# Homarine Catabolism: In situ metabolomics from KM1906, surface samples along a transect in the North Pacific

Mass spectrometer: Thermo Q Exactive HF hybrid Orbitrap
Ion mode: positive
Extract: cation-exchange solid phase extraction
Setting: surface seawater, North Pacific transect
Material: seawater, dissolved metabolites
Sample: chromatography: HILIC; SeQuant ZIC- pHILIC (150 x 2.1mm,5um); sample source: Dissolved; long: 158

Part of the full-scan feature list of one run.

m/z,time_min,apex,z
124.076,2.23,3.9e5,1
181.076,2.23,1.9e5,-
198.149,2.23,1.8e5,-
155.107,2.23,1.4e5,-
177.055,2.23,1.2e5,-
174.055,2.25,6.4e7,1
200.071,2.25,6.6e6,1
214.050,2.25,3.6e6,1
151.096,2.25,3.0e6,1
188.071,2.25,2.6e6,1
168.123,2.25,1.8e6,-
190.050,2.25,1.8e6,1
226.050,2.25,1.6e6,1
239.139,2.25,1.4e6,1
110.060,2.25,1.3e6,1
198.055,2.25,1.3e6,1
173.071,2.25,1.2e6,-
213.066,2.25,1.2e6,-
284.197,2.25,9.4e5,1
223.087,2.25,9.0e5,1
225.066,2.25,8.2e5,1
266.081,2.25,7.1e5,1
171.055,2.25,5.7e5,1
216.066,2.25,5.5e5,-
202.086,2.25,5.4e5,-
215.045,2.25,5.3e5,-
161.071,2.25,5.2e5,1
242.045,2.25,4.8e5,-
172.039,2.25,4.3e5,-
265.061,2.25,4.2e5,-
215.081,2.25,3.8e5,-
241.060,2.25,3.8e5,-
156.102,2.25,3.6e5,-
227.045,2.25,3.1e5,-
172.097,2.25,3.0e5,-
224.082,2.25,2.7e5,-
180.102,2.25,2.6e5,-
187.086,2.25,2.6e5,-
170.118,2.25,2.5e5,-
150.055,2.25,2.5e5,-
98.060,2.25,2.5e5,-
89.060,2.25,2.1e5,-
313.176,2.25,2.1e5,-
217.061,2.25,2.1e5,-
160.076,2.25,2.1e5,-
178.050,2.25,2.0e5,-
249.066,2.25,2.0e5,-
175.051,2.25,2.0e5,-
237.066,2.25,1.9e5,-
187.144,2.25,1.9e5,-
204.066,2.25,1.9e5,-
170.060,2.25,1.9e5,-
191.045,2.25,1.8e5,-
230.045,2.25,1.8e5,-
95.061,2.25,1.7e5,-
142.086,2.25,1.7e5,-
212.082,2.25,1.7e5,-
196.154,2.25,1.7e5,-
264.077,2.25,1.6e5,-
263.082,2.25,1.6e5,-
137.071,2.25,1.6e5,-
128.050,2.25,1.6e5,-
130.065,2.25,1.5e5,-
257.056,2.25,1.5e5,-
280.061,2.25,1.5e5,-
185.117,2.25,1.4e5,-
236.092,2.25,1.4e5,-
123.055,2.25,1.4e5,-
202.061,2.25,1.3e5,-
227.081,2.25,1.3e5,-
208.097,2.25,1.3e5,-
196.087,2.25,1.3e5,-
99.044,2.25,1.2e5,-
95.086,2.25,1.2e5,-
229.061,2.25,1.1e5,-
140.034,2.26,1.5e7,1
247.167,2.26,5.4e6,1
201.066,2.26,3.2e6,1
122.024,2.26,3.1e6,1
124.087,2.26,2.6e6,1
144.102,2.26,1.3e6,1
189.066,2.26,1.3e6,1
197.071,2.26,1.2e6,1
100.076,2.26,1.1e6,-
163.050,2.26,9.8e5,1
166.086,2.26,7.0e5,-
152.071,2.26,5.6e5,-
187.050,2.26,4.6e5,-
267.076,2.26,4.0e5,-
199.050,2.26,3.9e5,-
88.040,2.26,3.6e5,-
186.112,2.26,3.3e5,-
150.076,2.26,3.0e5,-
94.029,2.26,3.0e5,-
164.070,2.26,2.7e5,-
280.175,2.26,2.3e5,-
240.077,2.26,2.3e5,-
255.076,2.26,2.3e5,-
217.107,2.26,2.1e5,-
198.066,2.26,1.8e5,-
169.076,2.26,1.6e5,-
194.045,2.26,1.6e5,-
240.066,2.26,1.6e5,-
203.081,2.26,1.5e5,-
252.144,2.26,1.4e5,-
317.092,2.26,1.4e5,-
221.071,2.26,1.4e5,-
136.039,2.26,1.3e5,-
248.163,2.26,1.3e5,-
166.050,2.26,1.2e5,-
206.140,2.26,1.2e5,-
119.061,2.31,1.9e6,1
225.207,2.32,1.5e5,-
118.086,2.34,7.1e5,1
125.071,2.34,4.7e5,-
131.118,2.34,3.5e5,-
89.108,2.34,2.5e5,-
86.061,2.34,2.2e5,-
111.056,2.34,1.2e5,-
138.055,2.35,1.1e6,1
128.954,2.35,2.2e5,-
359.243,2.39,1.8e5,-
170.071,2.40,3.1e5,1
314.185,2.42,2.2e5,-
144.982,2.45,1.5e5,-
97.048,2.48,2.0e5,-
174.066,2.48,1.3e5,-
89.071,2.49,2.6e5,-
146.060,2.57,5.4e6,1
158.081,2.57,1.3e5,-
123.055,2.60,1.9e5,-
147.055,2.63,2.7e6,1
128.954,2.63,2.0e5,-
120.056,2.71,1.2e5,-
96.045,2.74,1.5e7,1
119.061,2.74,4.4e5,-
97.040,2.74,3.5e5,1
97.048,2.75,8.4e5,1
69.045,2.83,6.5e5,1
130.086,2.97,7.1e5,-
175.039,2.98,1.8e5,-
162.055,3.12,2.5e5,1
112.062,3.12,1.5e5,-
186.066,3.24,2.0e5,-
141.037,3.29,1.4e5,1
175.050,3.29,1.3e5,-
131.118,3.31,2.7e5,-
75.100,3.31,2.3e5,-
122.024,3.34,1.3e6,-
140.034,3.35,1.9e6,-
120.056,3.35,9.7e5,-
150.055,3.43,2.6e5,1
128.954,3.43,1.4e5,-
125.071,3.46,2.0e5,-
132.102,3.48,4.1e5,-
296.046,3.52,3.0e6,-
341.103,3.52,5.3e5,-
150.112,3.52,2.1e5,1
135.055,3.52,1.9e5,1
236.952,3.55,3.9e5,1
125.071,3.55,2.1e5,-
84.064,3.55,1.6e5,-
75.056,3.63,1.8e5,-
117.074,3.65,5.3e5,-
162.066,3.66,1.5e5,-
297.050,3.66,1.4e5,-
116.071,3.71,9.7e6,-
324.077,3.71,1.7e5,-
112.062,3.72,2.1e5,-
99.068,3.74,1.2e5,-
98.060,3.77,4.6e5,-
70.066,3.79,4.7e5,-
124.039,3.80,1.7e7,1
132.102,3.80,4.0e5,-
165.066,3.82,1.3e5,-
97.040,3.83,5.2e5,1
80.050,3.83,1.9e5,-
110.060,3.89,4.1e5,1
132.102,3.89,3.8e5,-
116.107,3.91,2.6e5,-
162.055,3.95,1.1e5,1
132.102,3.98,4.0e5,-
110.060,3.98,3.9e5,-
139.050,4.05,1.3e5,-
116.107,4.17,2.5e5,-
125.071,4.20,2.0e5,-
190.050,4.23,1.4e6,1
172.039,4.23,1.9e5,-
128.954,4.26,1.3e5,-
116.107,4.31,2.7e5,-
75.100,4.31,1.8e5,-
112.062,4.32,1.7e5,-
138.055,4.37,2.2e5,-
139.050,4.45,2.7e5,-
99.056,4.45,1.5e5,-
200.071,4.45,1.5e5,-
116.107,4.56,2.7e5,-
164.053,4.59,1.6e5,-
128.954,4.60,1.4e5,-
85.051,4.62,4.4e5,-
